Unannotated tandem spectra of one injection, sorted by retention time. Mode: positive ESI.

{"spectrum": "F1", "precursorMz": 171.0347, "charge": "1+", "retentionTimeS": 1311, "data": {"55.055": 58, "60.987": 47, "71.930": 58, "72.045": 76, "72.937": 33, "78.998": 127, "92.050": 49, "93.058": 159, "97.008": 999, "120.024": 158, "125.961": 44, "148.019": 64, "148.977": 37}}

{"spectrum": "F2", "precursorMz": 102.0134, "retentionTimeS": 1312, "data": {"55.055": 46, "58.066": 157, "59.061": 33, "60.045": 999, "61.029": 47, "61.040": 114, "61.049": 52, "72.081": 40, "74.061": 69, "74.097": 158}}

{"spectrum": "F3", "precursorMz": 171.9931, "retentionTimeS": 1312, "data": {"55.055": 54, "60.987": 50, "68.952": 50, "71.930": 130, "72.045": 106, "72.938": 67, "78.998": 141, "89.940": 40, "97.008": 999, "107.951": 41, "120.024": 182, "125.962": 94, "148.018": 133, "148.977": 83}}

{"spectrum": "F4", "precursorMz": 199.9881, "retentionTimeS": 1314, "data": {"55.055": 43, "55.935": 147, "69.071": 120, "72.938": 93, "78.998": 133, "90.948": 35, "97.008": 999, "106.992": 47, "120.024": 54, "125.003": 594, "146.961": 69, "148.019": 38, "176.013": 36}}

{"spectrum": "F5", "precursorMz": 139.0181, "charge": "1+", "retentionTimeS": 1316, "data": {"55.055": 38, "56.966": 999, "69.034": 99, "79.054": 32, "83.050": 34, "93.046": 168, "93.070": 39, "97.065": 30, "121.040": 150}}

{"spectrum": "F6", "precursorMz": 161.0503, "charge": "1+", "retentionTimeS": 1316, "data": {"60.987": 79, "78.998": 175, "97.008": 727, "120.024": 58, "138.034": 999, "161.050": 69}}

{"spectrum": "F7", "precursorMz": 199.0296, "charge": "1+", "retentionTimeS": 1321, "data": {"55.055": 37, "55.935": 56, "69.071": 92, "72.938": 40, "78.998": 137, "97.008": 999, "106.992": 43, "120.024": 66, "125.003": 506, "148.019": 46}}

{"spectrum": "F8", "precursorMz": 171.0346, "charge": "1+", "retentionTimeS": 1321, "data": {"55.055": 72, "60.987": 81, "65.039": 43, "68.953": 135, "71.930": 68, "72.045": 87, "72.938": 48, "78.998": 127, "92.050": 41, "93.058": 214, "97.008": 999, "120.024": 187, "125.961": 48, "148.018": 97}}

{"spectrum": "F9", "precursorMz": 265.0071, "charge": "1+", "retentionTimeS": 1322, "data": {"78.998": 122, "79.055": 30, "97.008": 999, "111.024": 387, "120.024": 72, "125.003": 177, "134.040": 85, "139.018": 79, "148.019": 101, "162.034": 231}}

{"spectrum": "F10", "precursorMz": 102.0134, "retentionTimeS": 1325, "data": {"55.055": 47, "58.066": 209, "59.061": 42, "60.045": 999, "61.029": 36, "61.040": 121, "61.049": 53, "72.082": 67, "74.061": 53, "74.097": 186}}

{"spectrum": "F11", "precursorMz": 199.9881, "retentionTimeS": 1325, "data": {"55.055": 41, "55.935": 135, "69.071": 142, "72.938": 85, "78.998": 134, "81.070": 30, "90.948": 34, "97.008": 999, "106.992": 50, "120.024": 61, "125.003": 590, "146.961": 59, "148.019": 44, "176.013": 42}}

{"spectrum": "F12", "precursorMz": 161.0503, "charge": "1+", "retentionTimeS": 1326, "data": {"60.987": 55, "78.998": 140, "97.008": 566, "120.024": 35, "138.034": 999, "161.050": 75}}

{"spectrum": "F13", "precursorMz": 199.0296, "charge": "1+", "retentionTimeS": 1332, "data": {"55.935": 54, "69.071": 106, "72.938": 42, "78.998": 137, "97.008": 999, "106.992": 42, "120.024": 51, "125.003": 463, "148.019": 38}}

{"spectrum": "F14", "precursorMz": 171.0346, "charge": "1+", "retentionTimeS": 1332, "data": {"55.055": 72, "60.987": 43, "65.039": 36, "71.930": 93, "72.045": 78, "72.937": 43, "78.998": 104, "92.050": 42, "93.058": 238, "97.008": 999, "120.024": 173, "125.961": 53, "148.019": 91, "148.977": 45}}

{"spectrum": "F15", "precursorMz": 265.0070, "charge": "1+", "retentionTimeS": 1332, "data": {"78.997": 107, "97.008": 999, "111.024": 393, "120.024": 85, "125.003": 168, "134.040": 58, "139.018": 95, "148.019": 144, "162.034": 195}}

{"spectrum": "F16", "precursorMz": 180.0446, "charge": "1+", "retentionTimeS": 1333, "data": {"56.966": 999, "57.935": 39, "79.054": 35, "91.055": 38, "97.008": 116, "125.036": 38, "136.055": 74, "138.034": 168}}

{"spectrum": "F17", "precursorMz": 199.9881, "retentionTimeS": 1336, "data": {"55.055": 44, "55.935": 160, "69.071": 122, "72.938": 92, "78.998": 121, "90.948": 41, "97.008": 999, "106.992": 47, "120.024": 63, "125.003": 598, "146.961": 80, "148.019": 60, "176.014": 37}}

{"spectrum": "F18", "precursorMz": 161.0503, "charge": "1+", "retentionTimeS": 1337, "data": {"60.987": 54, "78.998": 130, "97.008": 526, "138.034": 999, "161.050": 103}}

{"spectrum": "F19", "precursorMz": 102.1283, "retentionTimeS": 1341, "data": {"55.055": 38, "58.066": 174, "59.061": 44, "60.045": 999, "61.029": 38, "61.040": 125, "61.049": 67, "72.081": 47, "74.061": 61, "74.097": 174, "102.128": 564}}

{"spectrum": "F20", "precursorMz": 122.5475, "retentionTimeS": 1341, "data": {"56.966": 999, "79.019": 222, "80.050": 53, "88.024": 402, "97.029": 47}}

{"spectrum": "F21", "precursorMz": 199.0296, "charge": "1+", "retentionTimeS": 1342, "data": {"55.055": 40, "55.935": 68, "69.071": 97, "72.938": 51, "78.998": 125, "97.008": 999, "106.992": 46, "120.024": 63, "125.003": 439, "148.018": 48}}

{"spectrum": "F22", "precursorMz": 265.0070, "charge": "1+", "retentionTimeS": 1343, "data": {"55.935": 34, "78.997": 124, "81.070": 48, "91.054": 76, "97.008": 999, "111.024": 458, "119.086": 36, "120.024": 126, "125.003": 198, "134.040": 74, "139.018": 124, "146.961": 31, "148.018": 123, "162.034": 242}}

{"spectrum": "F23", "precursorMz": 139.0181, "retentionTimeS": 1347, "data": {"55.055": 35, "56.966": 999, "66.034": 35, "69.034": 49, "69.070": 37, "79.054": 39, "83.049": 37, "93.045": 180, "95.050": 33, "121.040": 213}}

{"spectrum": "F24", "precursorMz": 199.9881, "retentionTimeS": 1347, "data": {"55.055": 52, "55.935": 167, "69.071": 153, "72.938": 96, "78.998": 132, "90.948": 51, "97.008": 999, "106.992": 46, "120.024": 56, "125.003": 611, "146.962": 74, "148.019": 56, "153.956": 33, "176.013": 37}}

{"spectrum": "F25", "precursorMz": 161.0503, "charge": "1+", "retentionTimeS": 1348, "data": {"60.987": 40, "78.998": 98, "97.008": 478, "138.034": 999, "161.050": 105}}

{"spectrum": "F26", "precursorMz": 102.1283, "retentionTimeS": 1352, "data": {"55.055": 39, "58.066": 193, "59.061": 42, "60.045": 999, "61.029": 41, "61.040": 93, "61.049": 52, "72.081": 42, "74.061": 47, "74.097": 174, "102.128": 426}}

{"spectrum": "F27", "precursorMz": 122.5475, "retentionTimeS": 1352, "data": {"56.966": 999, "79.019": 118, "88.024": 241}}

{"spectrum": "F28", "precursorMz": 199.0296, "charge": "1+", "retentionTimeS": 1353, "data": {"55.055": 40, "55.935": 66, "69.071": 117, "72.938": 54, "78.998": 135, "97.008": 999, "106.992": 43, "120.024": 76, "125.003": 495, "148.019": 49}}

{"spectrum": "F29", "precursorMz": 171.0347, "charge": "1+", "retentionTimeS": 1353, "data": {"55.055": 84, "60.987": 80, "69.070": 44, "71.930": 78, "72.045": 93, "78.998": 145, "83.086": 39, "92.050": 69, "93.058": 301, "94.061": 42, "97.008": 999, "120.024": 165, "125.961": 52, "148.018": 85}}

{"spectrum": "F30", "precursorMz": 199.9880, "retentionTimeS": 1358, "data": {"55.055": 60, "55.935": 157, "69.071": 209, "71.930": 44, "72.938": 120, "78.998": 131, "90.948": 43, "97.008": 999, "106.992": 48, "120.024": 68, "125.003": 523, "146.962": 86, "148.019": 55, "153.956": 51}}

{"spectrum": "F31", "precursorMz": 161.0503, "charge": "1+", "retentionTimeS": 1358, "data": {"60.987": 33, "78.998": 142, "91.054": 35, "97.008": 632, "120.024": 60, "138.034": 999, "161.050": 105}}

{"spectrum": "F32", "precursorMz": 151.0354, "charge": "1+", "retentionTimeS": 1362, "data": {"56.965": 31, "57.936": 242, "88.005": 347, "91.055": 33, "97.010": 999, "106.015": 139, "111.020": 41, "115.964": 599, "116.972": 448, "133.975": 369, "148.962": 84}}

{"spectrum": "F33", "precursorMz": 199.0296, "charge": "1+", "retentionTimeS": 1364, "data": {"53.003": 34, "55.055": 69, "55.935": 104, "69.071": 181, "72.938": 55, "74.938": 31, "78.998": 144, "97.008": 999, "106.992": 43, "120.024": 81, "125.003": 508, "148.019": 63}}

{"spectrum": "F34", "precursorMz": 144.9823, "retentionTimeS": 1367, "data": {"55.055": 50, "56.965": 36, "57.070": 44, "60.959": 185, "62.930": 999, "72.081": 35, "78.997": 47, "97.008": 396, "100.112": 42, "120.024": 131, "121.966": 445, "122.019": 139}}

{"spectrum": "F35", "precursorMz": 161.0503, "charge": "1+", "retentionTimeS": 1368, "data": {"60.987": 33, "78.998": 119, "97.008": 499, "105.070": 31, "120.024": 63, "138.034": 999, "161.050": 73}}

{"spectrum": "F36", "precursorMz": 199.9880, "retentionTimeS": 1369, "data": {"55.055": 70, "55.935": 229, "69.071": 195, "72.938": 118, "78.998": 112, "90.948": 56, "97.008": 999, "106.992": 54, "120.024": 77, "125.003": 501, "125.961": 40, "146.961": 76, "148.018": 40}}

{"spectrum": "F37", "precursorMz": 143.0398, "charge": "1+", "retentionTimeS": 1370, "data": {"56.966": 999, "60.987": 36, "70.066": 47, "78.998": 91, "79.019": 154, "88.024": 326, "97.008": 669, "97.029": 47, "98.061": 107, "120.024": 230}}

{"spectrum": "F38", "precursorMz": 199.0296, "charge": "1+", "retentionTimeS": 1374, "data": {"55.055": 74, "55.935": 73, "60.987": 31, "69.071": 182, "72.938": 60, "74.097": 31, "74.938": 40, "78.998": 136, "97.008": 999, "106.992": 48, "120.024": 78, "125.003": 457, "146.962": 39, "148.019": 48}}

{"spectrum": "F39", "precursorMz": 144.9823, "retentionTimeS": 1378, "data": {"55.055": 43, "56.965": 40, "57.071": 32, "60.958": 140, "62.930": 999, "70.065": 34, "78.997": 47, "97.008": 383, "115.054": 35, "121.966": 408, "122.020": 108}}

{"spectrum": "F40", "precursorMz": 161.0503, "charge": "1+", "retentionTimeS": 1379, "data": {"60.987": 51, "78.997": 142, "97.008": 565, "120.024": 39, "138.034": 999, "161.050": 91}}

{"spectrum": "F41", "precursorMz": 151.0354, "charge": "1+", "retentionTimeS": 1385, "data": {"53.039": 45, "57.936": 381, "65.039": 44, "88.005": 369, "91.055": 54, "95.049": 43, "97.010": 999, "102.956": 49, "106.015": 260, "111.020": 46, "115.965": 907, "116.972": 603, "133.975": 463, "148.962": 45}}

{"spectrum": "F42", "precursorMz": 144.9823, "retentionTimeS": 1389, "data": {"55.055": 31, "57.070": 44, "60.958": 102, "62.930": 999, "78.997": 36, "97.008": 305, "121.966": 373, "122.020": 85, "144.982": 32}}

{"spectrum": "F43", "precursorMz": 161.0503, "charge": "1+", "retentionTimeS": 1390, "data": {"60.987": 45, "78.997": 162, "91.055": 39, "97.008": 459, "120.024": 39, "138.034": 999, "161.050": 111}}

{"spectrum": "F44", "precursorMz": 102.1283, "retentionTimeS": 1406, "data": {"58.066": 143, "59.061": 46, "60.045": 999, "61.029": 32, "61.040": 50, "61.049": 51, "74.097": 120, "102.128": 320}}

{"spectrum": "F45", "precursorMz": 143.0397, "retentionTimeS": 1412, "data": {"55.055": 54, "56.966": 999, "69.034": 44, "70.066": 127, "78.998": 67, "79.019": 96, "88.024": 284, "97.008": 373, "97.029": 31, "98.061": 222, "120.024": 180}}

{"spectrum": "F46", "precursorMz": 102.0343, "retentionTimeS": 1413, "data": {"58.066": 141, "59.061": 43, "60.045": 999, "61.040": 55, "61.049": 49, "72.082": 30, "74.097": 102}}

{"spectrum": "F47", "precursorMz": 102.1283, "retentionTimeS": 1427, "data": {"58.066": 119, "59.061": 48, "60.045": 999, "61.040": 46, "61.049": 56, "74.097": 108, "102.128": 263}}

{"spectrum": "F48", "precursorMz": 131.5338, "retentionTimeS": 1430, "data": {"57.936": 129, "72.938": 451, "87.005": 901, "88.005": 375, "90.948": 181, "96.010": 208, "97.010": 999, "98.008": 243, "106.015": 157, "108.959": 183, "113.964": 516, "115.964": 607, "116.972": 391, "117.960": 154}}

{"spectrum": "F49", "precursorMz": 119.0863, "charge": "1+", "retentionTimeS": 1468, "data": {"58.066": 999, "59.069": 64, "59.074": 428, "60.045": 63, "91.055": 88, "119.090": 53}}

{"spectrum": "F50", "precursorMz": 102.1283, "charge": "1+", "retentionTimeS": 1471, "data": {"58.066": 137, "59.061": 59, "60.045": 999, "61.040": 42, "61.049": 54, "74.097": 89, "102.128": 201}}

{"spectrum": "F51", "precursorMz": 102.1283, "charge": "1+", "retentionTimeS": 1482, "data": {"58.066": 168, "59.061": 61, "60.045": 999, "61.049": 56, "72.081": 35, "74.097": 110, "102.128": 204}}

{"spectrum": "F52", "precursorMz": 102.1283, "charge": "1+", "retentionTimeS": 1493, "data": {"58.066": 135, "59.061": 53, "60.045": 999, "61.049": 65, "74.097": 71, "102.128": 199}}

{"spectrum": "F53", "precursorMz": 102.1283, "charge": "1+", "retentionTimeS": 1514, "data": {"58.066": 116, "59.061": 76, "60.045": 999, "61.049": 57, "74.097": 104, "102.128": 260}}

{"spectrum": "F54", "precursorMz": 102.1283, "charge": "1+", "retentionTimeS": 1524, "data": {"58.066": 157, "59.061": 81, "60.045": 999, "61.049": 58, "74.097": 86, "102.128": 214}}

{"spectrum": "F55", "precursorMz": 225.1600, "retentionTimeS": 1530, "data": {"57.936": 300, "58.943": 221, "75.946": 145, "91.055": 59, "93.956": 58, "102.957": 70, "114.957": 87, "115.965": 62, "116.972": 999, "117.980": 184, "132.967": 234, "133.975": 108, "139.988": 122, "148.962": 154}}

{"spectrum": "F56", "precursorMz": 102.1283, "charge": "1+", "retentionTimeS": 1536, "data": {"58.066": 133, "59.061": 89, "60.045": 999, "61.049": 58, "74.097": 96, "102.128": 205}}

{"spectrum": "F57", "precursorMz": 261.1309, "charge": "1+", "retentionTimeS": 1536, "data": {"52.027": 52, "57.070": 86, "73.095": 61, "94.126": 64, "102.134": 69, "188.107": 679, "189.113": 430, "204.139": 829, "205.142": 149, "261.131": 999}}

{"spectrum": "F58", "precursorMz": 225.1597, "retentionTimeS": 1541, "data": {"57.936": 337, "58.944": 242, "75.946": 140, "91.055": 55, "93.957": 82, "114.957": 106, "115.964": 78, "116.972": 999, "117.980": 183, "132.967": 227, "133.975": 99, "139.988": 111, "148.962": 176, "161.970": 78}}

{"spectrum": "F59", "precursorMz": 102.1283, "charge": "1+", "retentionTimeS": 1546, "data": {"58.066": 152, "59.061": 98, "60.045": 999, "61.049": 57, "74.097": 101, "102.128": 215}}

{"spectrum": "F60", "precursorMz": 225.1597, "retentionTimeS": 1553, "data": {"57.936": 269, "58.943": 191, "75.946": 143, "93.957": 67, "102.957": 58, "114.957": 78, "115.965": 66, "116.972": 999, "117.980": 186, "132.967": 225, "133.975": 81, "139.988": 95, "148.962": 148, "161.970": 80}}

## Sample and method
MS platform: Thermo-Fisher Q-Orbitrap MS/MS
Preparation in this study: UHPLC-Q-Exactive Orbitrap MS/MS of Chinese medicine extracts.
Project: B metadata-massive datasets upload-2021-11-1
